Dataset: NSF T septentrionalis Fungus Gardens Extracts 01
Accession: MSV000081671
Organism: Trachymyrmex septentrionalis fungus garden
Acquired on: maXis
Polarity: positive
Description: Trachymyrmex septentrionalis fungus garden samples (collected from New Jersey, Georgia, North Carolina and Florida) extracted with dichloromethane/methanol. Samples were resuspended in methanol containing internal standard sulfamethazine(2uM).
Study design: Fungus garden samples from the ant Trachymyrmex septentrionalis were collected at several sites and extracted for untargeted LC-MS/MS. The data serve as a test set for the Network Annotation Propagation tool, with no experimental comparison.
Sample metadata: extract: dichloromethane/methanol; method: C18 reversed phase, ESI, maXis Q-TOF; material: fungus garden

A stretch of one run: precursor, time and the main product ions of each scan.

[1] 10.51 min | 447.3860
  171.119 | 15
  173.132 | 17
  175.159 | 18
  178.135 | 12
  183.118 | 16
  187.082 | 14
  187.151 | 18
  189.129 | 19
  189.169 | 24
  199.148 | 24
  201.162 | 12
  211.145 | 18
  225.163 | 32
  227.182 | 13
  229.195 | 18
  233.229 | 14
  239.176 | 18
  242.196 | 12
  243.204 | 12
  253.200 | 32
  267.209 | 27
  271.210 | 17
  285.218 | 21
  285.261 | 12
  295.248 | 15
  325.291 | 15
  338.285 | 13
  378.320 | 14
  381.340 | 20
  383.363 | 16
  393.350 | 100
  394.355 | 36
  405.298 | 12
  411.357 | 76
  412.379 | 17
  445.266 | 18

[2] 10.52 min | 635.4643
  190.129 | 7
  192.135 | 26
  211.093 | 52
  211.143 | 7
  212.107 | 6
  217.154 | 9
  218.166 | 8
  225.042 | 6
  225.075 | 10
  247.129 | 7
  264.125 | 52
  265.126 | 6
  279.223 | 7
  282.137 | 7
  283.262 | 9
  321.072 | 7
  335.185 | 6
  383.408 | 7
  405.358 | 13
  406.351 | 14
  407.353 | 9
  423.362 | 41
  424.362 | 7
  454.279 | 8
  466.416 | 8
  603.441 | 29
  603.658 | 8
  604.447 | 13
  605.451 | 35
  606.452 | 13
  632.463 | 7
  632.606 | 9
  633.454 | 52
  633.500 | 32
  633.587 | 7
  635.464 | 100

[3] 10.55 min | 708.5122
  235.207 | 4
  269.228 | 4
  327.077 | 4
  377.320 | 5
  405.345 | 4
  419.330 | 7
  423.361 | 100
  424.364 | 29
  437.341 | 12
  439.362 | 6
  453.220 | 6
  565.342 | 6
  566.343 | 4
  579.357 | 9
  691.484 | 29
  692.492 | 10
  705.531 | 5
  706.543 | 4
  708.515 | 5

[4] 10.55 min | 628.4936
  173.194 | 12
  199.148 | 11
  211.152 | 13
  211.201 | 11
  217.153 | 12
  217.186 | 10
  232.218 | 9
  255.215 | 13
  257.222 | 11
  263.229 | 14
  286.009 | 11
  295.203 | 9
  307.239 | 16
  311.266 | 10
  312.340 | 11
  313.279 | 32
  314.273 | 14
  327.272 | 12
  337.270 | 15
  341.015 | 10
  362.338 | 9
  363.342 | 9
  405.352 | 100
  406.268 | 10
  406.357 | 26
  411.367 | 9
  411.394 | 9
  415.388 | 9
  423.368 | 48
  424.364 | 17
  425.363 | 25
  457.409 | 12
  539.444 | 10
  575.501 | 22
  576.509 | 20
  625.455 | 10

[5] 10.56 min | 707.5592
  241.196 | 5
  247.169 | 6
  267.198 | 8
  377.325 | 6
  405.354 | 8
  411.360 | 4
  423.363 | 100
  424.364 | 28
  425.367 | 7
  437.339 | 11
  453.215 | 10
  565.344 | 18
  566.351 | 6
  579.357 | 8
  691.490 | 39
  692.484 | 18
  693.488 | 6
  705.501 | 12

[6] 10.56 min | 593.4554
  182.094 | 17
  189.144 | 19
  190.165 | 16
  198.142 | 17
  200.151 | 18
  201.170 | 23
  208.143 | 22
  214.173 | 26
  225.103 | 20
  226.165 | 22
  228.181 | 21
  231.206 | 32
  239.089 | 16
  241.202 | 24
  242.161 | 17
  249.191 | 20
  255.214 | 27
  261.150 | 20
  267.213 | 33
  269.220 | 17
  289.224 | 16
  308.297 | 23
  309.251 | 32
  312.276 | 18
  313.135 | 20
  313.274 | 55
  323.279 | 17
  336.343 | 17
  363.294 | 17
  395.379 | 22
  405.348 | 100
  406.356 | 38
  407.372 | 26
  437.373 | 17
  591.407 | 17
  591.458 | 24

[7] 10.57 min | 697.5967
  191.178 | 46
  191.238 | 6
  192.183 | 9
  193.185 | 6
  201.164 | 7
  203.181 | 6
  205.198 | 5
  209.191 | 97
  210.195 | 26
  211.204 | 5
  227.205 | 11
  237.219 | 13
  261.261 | 6
  389.339 | 8
  399.369 | 12
  400.371 | 7
  407.361 | 9
  408.365 | 9
  411.321 | 5
  417.372 | 100
  418.374 | 18
  419.375 | 6
  421.348 | 5
  423.362 | 19
  426.361 | 6
  435.383 | 74
  436.382 | 15
  437.390 | 6
  453.333 | 6
  453.396 | 12
  455.398 | 5
  663.464 | 6
  664.616 | 5
  680.619 | 9
  695.487 | 8
  695.621 | 7

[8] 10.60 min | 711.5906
  423.363 | 100
  424.365 | 37
  425.364 | 5
  437.342 | 6
  439.207 | 5
  565.340 | 8
  579.364 | 4
  691.486 | 15
  692.493 | 10
  709.505 | 8

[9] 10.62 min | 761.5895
  177.160 | 8
  178.173 | 3
  178.192 | 4
  185.095 | 4
  189.163 | 5
  195.171 | 4
  209.110 | 3
  222.245 | 3
  270.213 | 3
  283.262 | 8
  293.211 | 4
  307.183 | 4
  309.275 | 5
  319.223 | 3
  333.167 | 3
  337.232 | 5
  352.176 | 4
  376.315 | 4
  389.242 | 4
  407.364 | 4
  423.358 | 4
  424.362 | 4
  437.342 | 8
  441.330 | 3
  443.315 | 3
  493.345 | 3
  576.487 | 4
  590.520 | 5
  599.504 | 7
  601.552 | 4
  621.493 | 4
  715.565 | 4
  720.474 | 3
  758.572 | 7
  759.570 | 13
  761.591 | 100

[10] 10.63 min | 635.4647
  197.047 | 5
  197.077 | 83
  198.082 | 9
  423.365 | 5
  461.377 | 4
  603.438 | 100
  604.443 | 52
  605.444 | 8
  632.495 | 18
  633.457 | 7
  633.489 | 8
  633.607 | 5
  635.468 | 63

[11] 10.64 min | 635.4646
  191.106 | 5
  197.078 | 59
  198.083 | 8
  205.199 | 5
  211.094 | 12
  213.101 | 4
  251.235 | 7
  299.274 | 5
  339.282 | 6
  341.153 | 4
  407.356 | 4
  423.361 | 17
  424.357 | 7
  445.345 | 5
  603.440 | 100
  604.442 | 42
  605.445 | 12
  632.498 | 25
  633.450 | 39
  633.503 | 14
  635.463 | 68

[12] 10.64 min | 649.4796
  209.077 | 20
  211.094 | 47
  217.158 | 4
  225.106 | 5
  405.353 | 10
  423.365 | 8
  617.453 | 100
  618.459 | 41
  619.439 | 23
  620.438 | 4
  647.465 | 29
  649.477 | 23

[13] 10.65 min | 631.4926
  187.139 | 8
  197.078 | 27
  198.139 | 9
  201.162 | 14
  203.179 | 13
  211.098 | 17
  213.161 | 8
  217.196 | 19
  223.066 | 6
  231.204 | 8
  241.196 | 13
  245.213 | 8
  255.217 | 10
  269.218 | 8
  285.214 | 7
  295.242 | 12
  300.247 | 7
  309.255 | 7
  314.272 | 7
  327.265 | 12
  328.278 | 7
  339.322 | 7
  362.342 | 9
  375.249 | 10
  405.350 | 63
  406.356 | 32
  407.365 | 14
  423.359 | 27
  424.363 | 12
  563.445 | 13
  594.449 | 8
  603.439 | 60
  610.011 | 8
  629.363 | 7
  629.469 | 9
  631.485 | 100

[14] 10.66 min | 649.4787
  201.163 | 4
  209.080 | 17
  211.092 | 24
  213.162 | 4
  217.157 | 16
  225.107 | 7
  253.194 | 4
  339.269 | 5
  377.317 | 8
  378.319 | 4
  405.351 | 22
  406.357 | 15
  407.372 | 6
  423.363 | 21
  424.370 | 14
  433.307 | 5
  617.453 | 100
  618.455 | 34
  619.437 | 41
  620.435 | 14
  647.463 | 34
  649.475 | 25

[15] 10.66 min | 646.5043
  177.087 | 14
  191.181 | 12
  193.119 | 16
  199.155 | 6
  201.163 | 12
  203.181 | 6
  204.182 | 6
  209.079 | 24
  210.081 | 7
  211.092 | 17
  217.159 | 42
  217.190 | 10
  219.178 | 13
  225.111 | 9
  255.211 | 8
  285.218 | 5
  327.261 | 5
  337.237 | 9
  338.230 | 5
  339.278 | 5
  365.189 | 6
  377.312 | 11
  389.266 | 4
  393.328 | 5
  405.352 | 85
  406.354 | 13
  407.365 | 9
  423.361 | 49
  424.367 | 16
  425.377 | 6
  497.384 | 8
  615.461 | 5
  617.453 | 100
  618.452 | 22
  619.425 | 4
  643.474 | 5

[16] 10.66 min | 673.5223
  177.087 | 43
  178.092 | 12
  180.087 | 10
  184.075 | 10
  190.139 | 11
  192.178 | 11
  193.117 | 34
  194.114 | 14
  196.121 | 10
  203.248 | 10
  205.201 | 15
  211.092 | 12
  231.215 | 11
  265.176 | 37
  266.177 | 12
  291.201 | 9
  297.225 | 10
  299.273 | 8
  337.233 | 100
  338.238 | 33
  353.260 | 9
  405.356 | 17
  406.358 | 12
  407.368 | 15
  408.372 | 9
  423.361 | 27
  424.375 | 9
  425.320 | 10
  497.376 | 16
  498.376 | 20
  575.502 | 11
  633.448 | 17
  670.617 | 15
  671.461 | 17
  671.610 | 11
  673.529 | 9

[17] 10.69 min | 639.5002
  177.092 | 20
  184.140 | 10
  185.127 | 10
  193.125 | 15
  201.148 | 7
  203.178 | 10
  207.133 | 8
  217.156 | 10
  219.172 | 9
  231.204 | 10
  233.182 | 9
  253.205 | 11
  257.192 | 7
  259.149 | 7
  267.211 | 11
  270.188 | 9
  285.222 | 12
  299.293 | 12
  327.267 | 9
  337.236 | 13
  355.299 | 8
  364.334 | 8
  371.144 | 10
  384.250 | 7
  404.328 | 9
  405.356 | 33
  406.352 | 10
  423.361 | 100
  424.365 | 45
  425.368 | 9
  497.384 | 12
  546.431 | 8
  578.532 | 7
  636.478 | 8
  637.482 | 14
  637.681 | 7

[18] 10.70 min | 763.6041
  177.159 | 2
  190.176 | 2
  191.182 | 2
  201.026 | 2
  221.151 | 2
  233.175 | 2
  251.176 | 2
  261.154 | 2
  271.220 | 2
  283.261 | 2
  305.098 | 3
  309.276 | 3
  310.280 | 4
  312.287 | 2
  317.209 | 2
  325.192 | 2
  405.346 | 4
  409.376 | 2
  423.359 | 6
  424.222 | 2
  429.948 | 2
  437.346 | 2
  453.220 | 2
  461.304 | 2
  470.332 | 2
  487.388 | 2
  524.300 | 2
  565.344 | 2
  579.359 | 2
  621.504 | 2
  651.366 | 2
  703.486 | 2
  705.497 | 6
  706.505 | 2
  761.569 | 9
  763.602 | 100

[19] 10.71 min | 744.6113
  171.115 | 24
  175.150 | 39
  177.163 | 32
  191.146 | 29
  193.160 | 100
  199.149 | 22
  203.143 | 22
  217.159 | 17
  223.174 | 23
  245.229 | 15
  259.169 | 18
  267.193 | 18
  289.220 | 25
  341.254 | 31
  349.270 | 16
  395.289 | 25
  405.350 | 24
  407.341 | 15
  412.368 | 21
  423.358 | 79
  424.360 | 23
  433.311 | 18
  435.326 | 96
  436.333 | 35
  453.338 | 36
  471.346 | 62
  472.348 | 20
  492.322 | 16
  599.507 | 31
  600.503 | 59
  601.526 | 25
  665.556 | 24
  741.493 | 19
  741.568 | 18
  741.639 | 17
  742.525 | 24

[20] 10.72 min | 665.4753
  204.184 | 4
  220.059 | 5
  223.099 | 4
  225.110 | 100
  226.115 | 18
  233.162 | 5
  245.224 | 4
  279.260 | 5
  289.350 | 4
  392.389 | 4
  402.282 | 5
  407.375 | 4
  412.372 | 12
  415.274 | 5
  424.383 | 5
  461.336 | 5
  551.334 | 4
  564.374 | 5
  631.458 | 12
  632.459 | 4
  633.443 | 5
  633.484 | 7
  647.468 | 42
  648.476 | 13
  649.465 | 9
  650.496 | 5
  650.653 | 5
  663.484 | 32
  665.473 | 12

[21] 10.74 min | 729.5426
  169.108 | 1
  175.079 | 1
  187.148 | 1
  189.163 | 1
  227.143 | 1
  233.151 | 1
  255.086 | 1
  257.223 | 1
  273.220 | 1
  293.186 | 1
  307.187 | 7
  308.187 | 2
  309.204 | 1
  311.221 | 1
  355.264 | 1
  381.308 | 1
  383.269 | 1
  405.351 | 1
  407.365 | 1
  422.357 | 1
  423.367 | 4
  424.359 | 2
  425.369 | 1
  437.343 | 3
  438.351 | 1
  439.352 | 3
  452.317 | 1
  455.347 | 1
  459.323 | 15
  460.328 | 4
  461.336 | 1
  470.346 | 1
  638.554 | 1
  727.480 | 2
  727.526 | 1
  729.541 | 100

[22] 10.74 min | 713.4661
  235.208 | 4
  245.110 | 3
  405.350 | 7
  421.342 | 5
  422.362 | 3
  423.362 | 42
  424.370 | 16
  437.342 | 77
  438.348 | 78
  439.352 | 24
  440.361 | 8
  441.332 | 4
  453.342 | 3
  455.353 | 4
  465.331 | 4
  567.358 | 4
  573.492 | 4
  692.488 | 4
  693.502 | 9
  711.525 | 3
  713.465 | 100

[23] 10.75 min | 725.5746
  177.164 | 6
  191.180 | 6
  195.142 | 4
  201.126 | 5
  233.157 | 6
  236.153 | 5
  247.064 | 4
  307.186 | 7
  356.203 | 5
  368.264 | 5
  393.346 | 6
  405.348 | 6
  406.362 | 7
  409.329 | 7
  421.349 | 6
  422.351 | 7
  423.361 | 66
  424.362 | 28
  433.309 | 8
  437.340 | 100
  438.344 | 31
  439.347 | 12
  451.317 | 10
  452.320 | 5
  454.340 | 7
  456.366 | 5
  459.325 | 13
  467.310 | 6
  469.330 | 15
  567.472 | 4
  705.496 | 14
  707.503 | 6
  722.526 | 5
  722.573 | 7
  723.568 | 14
  725.576 | 7

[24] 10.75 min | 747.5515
  175.141 | 5
  191.182 | 7
  204.183 | 6
  249.185 | 7
  275.204 | 6
  285.250 | 6
  305.235 | 8
  307.185 | 8
  309.206 | 6
  383.149 | 5
  405.357 | 6
  407.328 | 8
  421.341 | 6
  423.364 | 25
  437.338 | 6
  439.207 | 10
  453.211 | 10
  454.220 | 10
  470.341 | 8
  475.320 | 8
  565.348 | 52
  566.353 | 14
  579.361 | 19
  580.358 | 10
  589.411 | 5
  603.401 | 5
  603.527 | 8
  683.564 | 6
  691.484 | 100
  692.491 | 14
  729.537 | 6
  731.553 | 7
  744.542 | 11
  745.538 | 43
  745.606 | 13
  747.551 | 60

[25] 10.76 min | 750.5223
  327.079 | 4
  423.360 | 4
  437.341 | 6
  439.200 | 9
  453.217 | 10
  454.221 | 7
  565.343 | 38
  566.347 | 18
  579.361 | 14
  580.366 | 8
  691.484 | 100
  692.490 | 42
  693.489 | 7

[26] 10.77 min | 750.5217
  306.101 | 4
  327.073 | 14
  439.208 | 15
  453.215 | 18
  565.349 | 40
  566.345 | 21
  579.353 | 16
  580.356 | 6
  593.719 | 4
  594.379 | 5
  691.487 | 100
  692.493 | 42
  693.494 | 12
  711.962 | 13

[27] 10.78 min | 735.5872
  201.127 | 5
  203.197 | 5
  205.197 | 6
  231.139 | 5
  254.150 | 6
  279.135 | 27
  311.293 | 5
  323.290 | 6
  328.146 | 5
  334.254 | 7
  363.256 | 13
  381.271 | 6
  391.258 | 100
  392.265 | 17
  392.471 | 6
  395.011 | 5
  407.367 | 5
  409.262 | 13
  410.362 | 5
  421.352 | 5
  423.362 | 14
  424.378 | 5
  438.321 | 5
  453.209 | 5
  479.316 | 7
  501.381 | 7
  521.397 | 23
  623.464 | 6
  651.531 | 18
  652.540 | 12
  691.490 | 11
  692.493 | 7
  732.558 | 11
  733.445 | 6
  733.560 | 13
  735.585 | 44

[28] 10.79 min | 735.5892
  197.129 | 6
  205.125 | 8
  217.166 | 7
  229.198 | 7
  233.124 | 11
  252.142 | 6
  255.213 | 6
  269.153 | 6
  279.126 | 8
  311.217 | 10
  350.268 | 7
  391.257 | 100
  392.258 | 14
  403.238 | 6
  407.360 | 13
  409.274 | 16
  411.367 | 7
  423.355 | 10
  424.360 | 8
  493.412 | 17
  521.395 | 19
  522.393 | 6
  522.419 | 8
  539.394 | 13
  565.368 | 9
  566.349 | 10
  599.517 | 7
  626.481 | 7
  651.535 | 10
  691.486 | 28
  731.580 | 12
  732.400 | 7
  732.558 | 17
  733.417 | 13
  733.562 | 15
  735.586 | 30

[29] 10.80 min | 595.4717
  285.214 | 10
  286.222 | 7
  287.239 | 5
  339.278 | 5
  355.307 | 5
  389.280 | 5
  405.345 | 6
  423.361 | 100
  424.366 | 37
  425.381 | 5
  595.474 | 24

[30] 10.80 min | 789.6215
  162.098 | 1
  174.132 | 1
  177.169 | 2
  187.153 | 1
  214.048 | 1
  218.105 | 1
  233.167 | 1
  239.244 | 1
  273.151 | 1
  309.280 | 7
  310.278 | 7
  311.286 | 3
  315.294 | 1
  337.264 | 1
  351.217 | 1
  354.248 | 1
  382.281 | 1
  398.385 | 1
  435.314 | 1
  534.963 | 2
  564.214 | 2
  565.346 | 2
  575.500 | 6
  576.500 | 2
  579.364 | 1
  632.496 | 1
  729.520 | 1
  729.564 | 1
  760.552 | 1
  771.542 | 1
  774.567 | 1
  787.181 | 1
  787.478 | 1
  787.554 | 2
  787.590 | 3
  789.622 | 100
